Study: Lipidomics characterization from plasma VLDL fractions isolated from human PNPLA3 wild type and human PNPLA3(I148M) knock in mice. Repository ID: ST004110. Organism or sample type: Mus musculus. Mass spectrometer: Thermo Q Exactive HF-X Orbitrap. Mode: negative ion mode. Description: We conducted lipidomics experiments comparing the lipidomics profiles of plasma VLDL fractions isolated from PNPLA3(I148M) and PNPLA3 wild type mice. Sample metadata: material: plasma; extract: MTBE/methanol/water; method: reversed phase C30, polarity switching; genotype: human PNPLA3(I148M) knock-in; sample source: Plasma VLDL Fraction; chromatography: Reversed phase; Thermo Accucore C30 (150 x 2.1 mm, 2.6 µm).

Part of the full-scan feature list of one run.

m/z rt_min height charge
944.5746 14.54 1.7e5 1
852.9647 14.54 1.1e5 -
257.1255 14.54 8.9e4 -
207.8988 14.55 3.3e5 -
207.9052 14.55 2.2e5 -
914.5564 14.55 1.1e5 -
590.8328 14.55 1.0e5 -
434.9808 14.55 8.7e4 -
820.5643 14.57 3.9e5 1
831.0517 14.57 1.9e5 1
863.5677 14.57 1.7e5 -
1028.5390 14.57 1.4e5 -
584.8416 14.57 1.4e5 -
231.1101 14.57 1.2e5 -
511.4741 14.57 8.5e4 -
239.9029 14.57 8.1e4 -
888.5514 14.58 1.2e5 -
230.0975 14.58 1.1e5 -
484.4464 14.58 9.0e4 -
232.9320 14.58 9.0e4 -
375.1524 14.58 8.6e4 -
981.5919 14.60 1.3e5 -
301.1154 14.60 1.2e5 -
331.1131 14.60 1.1e5 -
208.1501 14.60 9.4e4 -
474.9333 14.61 1.1e5 -
521.9166 14.61 8.4e4 -
375.1643 14.61 8.3e4 -
248.8964 14.64 3.3e5 -
427.1565 14.64 1.3e5 -
248.8277 14.64 8.8e4 -
834.5294 14.66 2.3e5 1
1034.5552 14.66 1.7e5 1
457.1674 14.66 1.4e5 -
372.1268 14.66 7.8e4 -
528.4703 14.67 1.0e5 -
344.0911 14.69 1.2e5 -
485.1621 14.70 8.4e4 -
862.5987 14.72 2.9e5 1
792.5568 14.72 1.6e5 -
778.5627 14.72 9.8e4 -
854.6423 14.72 7.9e4 -
249.9639 14.73 1.2e5 -
642.8083 14.73 7.8e4 -
294.9540 14.74 9.1e4 -
342.0535 14.74 9.1e4 -
386.1300 14.76 1.4e5 -
249.9637 14.79 1.7e5 -
892.6094 14.80 3.8e5 1
550.9456 14.80 1.6e5 -
602.8538 14.80 1.0e5 -
384.0839 14.80 8.3e4 -
248.7306 14.82 1.5e5 -
616.8707 14.82 8.4e4 -
313.0468 14.82 8.0e4 -
224.9737 14.83 1.3e5 -
325.1847 14.83 9.9e4 -
866.6280 14.85 1.5e5 -
452.9237 14.85 8.6e4 -
562.8749 14.86 2.3e5 -
350.8679 14.86 2.2e5 -
312.9114 14.86 2.1e5 -
789.6164 14.86 1.3e5 1
247.9833 14.86 1.0e5 -
913.5826 14.88 2.5e5 -
762.5671 14.88 1.3e5 -
203.0206 14.88 1.1e5 -
810.5287 14.88 1.0e5 -
249.0060 14.89 3.2e5 -
840.6147 14.89 2.5e5 1
750.5461 14.89 2.2e5 1
867.6330 14.89 1.2e5 -
262.9895 14.89 8.3e4 -
315.0820 14.89 7.9e4 -
248.9449 14.91 3.0e5 -
869.6122 14.91 9.0e4 -
249.9639 14.92 1.5e5 -
504.8787 14.92 9.0e4 -
1007.8991 14.92 8.9e4 -
800.5619 14.94 2.4e5 1
232.9320 14.94 9.4e4 -
249.0016 14.95 2.8e5 -
788.5829 14.97 1.7e5 1
341.1084 14.97 8.4e4 -
586.9037 14.98 3.0e5 -
992.5840 14.98 1.3e5 1
846.5797 14.98 9.6e4 -
556.8722 14.98 9.1e4 -
214.1523 14.98 8.8e4 -
540.9237 15.00 1.2e5 -
701.5857 15.00 8.9e4 -
794.6339 15.01 1.1e5 -
385.1348 15.01 9.1e4 -
288.9366 15.01 8.2e4 -
331.1129 15.04 1.0e5 -
511.4740 15.04 1.0e5 -
249.0081 15.05 2.3e5 -
842.5337 15.05 2.3e5 1
352.8544 15.05 9.1e4 -
841.6467 15.07 1.3e5 -
